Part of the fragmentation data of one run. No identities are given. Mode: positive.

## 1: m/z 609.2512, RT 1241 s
531.237;145 550.246;63 550.346;70 559.233;106 591.259;999 592.270;378 593.277;79

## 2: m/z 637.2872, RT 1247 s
230.183;66 393.093;143 525.169;128 581.242;999 582.254;284 583.254;68

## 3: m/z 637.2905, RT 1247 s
159.132;61 393.082;104 525.178;114 525.247;71 526.146;70 581.240;999 582.240;253 582.335;108 583.288;120

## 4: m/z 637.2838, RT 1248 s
189.158;41 337.019;57 337.067;39 393.088;39 525.180;168 526.243;83 581.241;999 582.256;225 583.262;82

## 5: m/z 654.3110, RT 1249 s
581.240;182 582.237;47 582.279;47 617.408;54 627.847;41 637.309;999 638.306;399 639.305;77 639.464;37

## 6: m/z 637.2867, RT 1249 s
303.237;33 393.093;123 525.189;86 581.241;999 581.491;35 582.239;259 583.258;57

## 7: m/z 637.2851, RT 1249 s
183.102;35 189.167;33 260.951;34 327.293;34 337.042;49 393.079;32 429.939;31 525.172;138 526.176;58 581.242;999 582.240;356 582.319;122 583.254;77 594.844;33

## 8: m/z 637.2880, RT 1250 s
96.111;31 122.119;33 337.025;35 393.090;59 525.181;142 526.205;58 581.244;999 581.530;30 582.243;358 583.268;58

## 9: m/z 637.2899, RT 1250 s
252.175;31 525.170;59 525.218;50 581.244;999 582.244;337 583.254;81

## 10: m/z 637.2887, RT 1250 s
337.038;32 393.111;62 525.185;107 526.188;43 581.244;999 582.242;206 583.261;36 583.339;37 619.068;36

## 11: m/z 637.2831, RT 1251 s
137.102;80 301.197;80 351.284;64 393.078;109 411.112;59 525.171;83 581.241;999 582.246;467 583.224;91

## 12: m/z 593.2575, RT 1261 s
379.295;236 504.218;241 591.256;999

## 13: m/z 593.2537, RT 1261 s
91.053;169 339.300;175 533.271;199 591.255;999

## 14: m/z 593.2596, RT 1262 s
591.257;999

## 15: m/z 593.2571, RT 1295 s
314.307;397 533.239;999 534.274;404

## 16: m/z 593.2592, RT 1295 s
127.073;302 236.178;302 396.297;302 533.264;999 534.248;488 565.276;331

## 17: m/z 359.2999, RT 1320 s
67.054;173 69.068;123 71.085;999 81.071;250 83.085;297 85.101;665 95.086;889 96.086;84 97.102;212 99.121;117 109.101;332 110.109;53 111.124;64 113.132;97 123.116;151 127.150;123 137.130;103 250.255;56 267.272;246 285.271;55 341.307;150 342.333;57

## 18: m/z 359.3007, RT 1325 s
57.069;144 67.056;230 69.071;189 71.085;999 75.042;93 81.069;480 82.069;98 83.085;479 84.088;90 85.103;976 95.086;946 96.087;70 97.101;425 99.115;113 109.102;567 111.116;216 123.115;328 137.136;82 267.268;332 268.268;78 285.278;144 341.313;287

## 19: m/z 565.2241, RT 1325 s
203.177;966 211.136;999 313.215;832 469.394;966 491.210;832 494.911;816

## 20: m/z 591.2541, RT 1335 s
149.127;54 259.212;72 313.261;55 333.247;41 531.305;44 559.237;43 591.259;999

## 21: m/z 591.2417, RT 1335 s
148.124;675 259.206;962 309.209;737 313.271;999 532.220;612 572.610;650 589.503;650

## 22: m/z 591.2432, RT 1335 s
259.214;445 313.266;999

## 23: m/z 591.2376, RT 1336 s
176.171;970 259.208;874 259.293;509 313.278;999 333.246;701 486.166;471 486.231;490 533.289;711 556.449;471 589.481;500

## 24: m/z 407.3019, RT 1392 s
65.041;71 71.087;64 93.071;54 107.087;80 133.101;278 134.117;59 135.118;220 137.063;53 161.094;161 179.108;999 180.109;164

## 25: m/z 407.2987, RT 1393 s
84.088;70 93.072;69 95.061;44 107.085;131 121.064;70 133.101;214 135.119;147 161.096;209 179.106;999 180.109;219 180.150;43 181.114;49

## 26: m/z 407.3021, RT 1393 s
91.061;48 93.072;63 107.085;208 121.064;133 133.101;295 134.105;58 135.118;175 137.064;47 137.127;52 161.097;321 162.119;48 179.108;999 179.161;73 180.107;124 197.125;46

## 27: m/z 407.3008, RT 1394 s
93.070;104 95.090;44 105.071;34 107.091;109 109.099;38 119.089;38 121.060;54 123.044;36 133.100;149 134.125;36 135.117;130 137.059;57 151.108;41 161.098;275 162.094;44 163.102;34 179.106;999 180.104;94

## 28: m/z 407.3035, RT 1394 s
81.071;55 91.052;73 93.071;135 107.083;210 111.085;40 121.064;115 133.100;219 134.107;41 135.117;87 136.127;54 137.099;45 151.110;70 161.096;338 162.104;64 166.128;47 179.107;999 180.111;215 197.138;53

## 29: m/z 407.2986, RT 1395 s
79.053;41 89.059;46 93.072;66 107.087;193 108.087;40 109.105;48 121.067;80 133.104;225 135.117;175 136.136;40 137.086;47 161.099;286 162.106;58 179.107;999 180.108;115 197.124;49 202.149;50

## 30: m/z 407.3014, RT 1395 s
93.071;132 107.086;222 133.103;295 135.118;62 161.095;173 179.108;999 180.108;156 197.116;85 229.208;42 247.226;67

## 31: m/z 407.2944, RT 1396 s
93.071;66 107.090;141 121.063;111 123.072;59 133.104;187 135.114;169 137.059;52 151.110;82 161.098;219 179.108;999 180.111;146 197.115;64 199.160;60 203.230;57 229.217;59

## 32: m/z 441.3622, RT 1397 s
71.088;815 177.178;643 205.193;585 234.171;563 287.241;999 423.353;574

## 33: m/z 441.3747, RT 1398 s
79.055;82 81.092;61 109.101;53 191.175;53 233.181;54 245.202;62 287.234;77 287.342;59 441.368;999

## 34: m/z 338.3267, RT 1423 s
67.055;195 69.069;946 71.085;440 81.070;550 83.085;999 86.059;243 93.070;151 95.085;523 97.067;384 97.101;937 100.077;337 109.101;473 111.083;217 111.117;334 114.091;420 121.103;287 123.116;189 125.097;263 128.107;351 135.120;249 139.112;236 142.125;148

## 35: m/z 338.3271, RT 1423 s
69.069;994 71.086;460 81.072;303 83.085;999 85.100;425 86.061;298 95.087;485 97.064;571 97.101;962 100.076;489 107.087;225 109.100;540 111.079;304 111.118;595 114.093;389 121.102;453 125.096;389 125.134;233 128.110;335 135.117;552 139.111;258 149.132;245

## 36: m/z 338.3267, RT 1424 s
67.054;165 69.069;770 71.085;350 81.071;461 83.086;878 85.100;337 86.058;178 93.072;150 95.085;605 97.065;266 97.101;999 100.077;327 107.088;171 109.101;325 111.080;241 111.116;439 114.090;383 121.100;253 125.097;264 128.106;201 135.115;305 149.130;169

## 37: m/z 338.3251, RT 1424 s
67.053;187 69.069;780 71.086;534 81.069;486 83.086;972 85.101;255 86.060;191 95.085;611 97.067;169 97.102;999 100.076;330 107.086;181 109.100;229 111.081;286 111.115;476 114.092;366 121.100;243 125.097;195 128.107;296 135.118;371 139.108;136 142.120;168

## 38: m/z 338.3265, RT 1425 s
69.069;825 71.084;525 81.070;401 83.086;999 85.101;371 86.058;297 95.086;525 97.064;246 97.103;515 100.076;278 107.085;249 111.079;296 111.117;404 114.090;525 121.102;356 123.115;140 125.095;263 128.106;317 135.117;303 139.112;178 149.130;342 321.313;154

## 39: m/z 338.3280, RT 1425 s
69.070;683 71.085;426 81.070;393 83.086;999 85.101;220 93.071;148 95.086;377 97.065;337 97.102;763 100.077;285 107.086;168 109.104;147 111.080;215 111.117;456 114.093;340 121.101;238 123.115;200 125.095;155 125.133;161 128.106;204 135.120;247 149.129;158

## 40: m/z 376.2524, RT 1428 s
161.121;73 209.135;56 293.182;51 302.190;113 376.257;999

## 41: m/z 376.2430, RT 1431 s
292.205;574 293.185;642 302.188;999 374.230;295

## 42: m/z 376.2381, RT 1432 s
209.132;230 275.176;230 292.200;576 293.188;464 302.182;999 358.247;432

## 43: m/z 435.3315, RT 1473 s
93.070;81 107.081;67 133.099;121 135.119;142 136.121;43 161.097;250 179.109;999 180.113;101 197.121;78

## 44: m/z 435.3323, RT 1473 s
93.072;47 95.050;43 107.089;79 107.123;41 121.064;54 133.105;127 135.118;110 152.137;43 161.095;185 162.101;58 179.106;999 180.107;107 181.112;51

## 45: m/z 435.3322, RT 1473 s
93.071;99 95.048;44 107.089;99 109.104;51 121.064;97 123.051;46 133.101;136 134.106;75 135.116;163 137.096;40 161.095;216 162.095;39 179.107;999 180.110;109 197.117;93

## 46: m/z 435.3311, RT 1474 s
93.071;78 107.086;131 109.103;34 121.063;47 133.100;182 135.120;139 161.096;182 179.108;999 180.111;107 197.118;56

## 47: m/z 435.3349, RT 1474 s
77.040;39 91.055;94 93.072;100 105.094;55 107.085;115 121.064;46 124.048;46 124.071;43 133.103;125 134.104;66 135.116;133 136.118;40 137.085;40 161.099;198 161.133;46 179.107;999 179.180;43 180.115;167 181.107;49 257.245;51 418.394;40

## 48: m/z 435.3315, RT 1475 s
91.054;36 93.067;86 105.070;37 107.085;149 121.066;36 124.114;40 133.103;143 135.117;140 137.109;43 161.094;196 179.106;999 180.112;151 197.122;36 257.245;52 376.252;54

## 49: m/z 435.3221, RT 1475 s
91.054;44 93.072;138 107.087;101 121.064;87 123.120;41 133.101;182 135.117;112 161.098;180 162.098;92 179.107;999 180.110;153

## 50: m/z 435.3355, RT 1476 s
91.066;58 93.068;131 107.086;128 133.098;132 135.115;80 151.105;71 151.130;54 161.096;329 179.108;999 180.111;191 257.252;99 376.256;54

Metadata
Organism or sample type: Eremophila malacoides
Instrument: micrOTOF-Q II
Setting: eremean
Phylogenetic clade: h3
Material: leaf extract
Dataset: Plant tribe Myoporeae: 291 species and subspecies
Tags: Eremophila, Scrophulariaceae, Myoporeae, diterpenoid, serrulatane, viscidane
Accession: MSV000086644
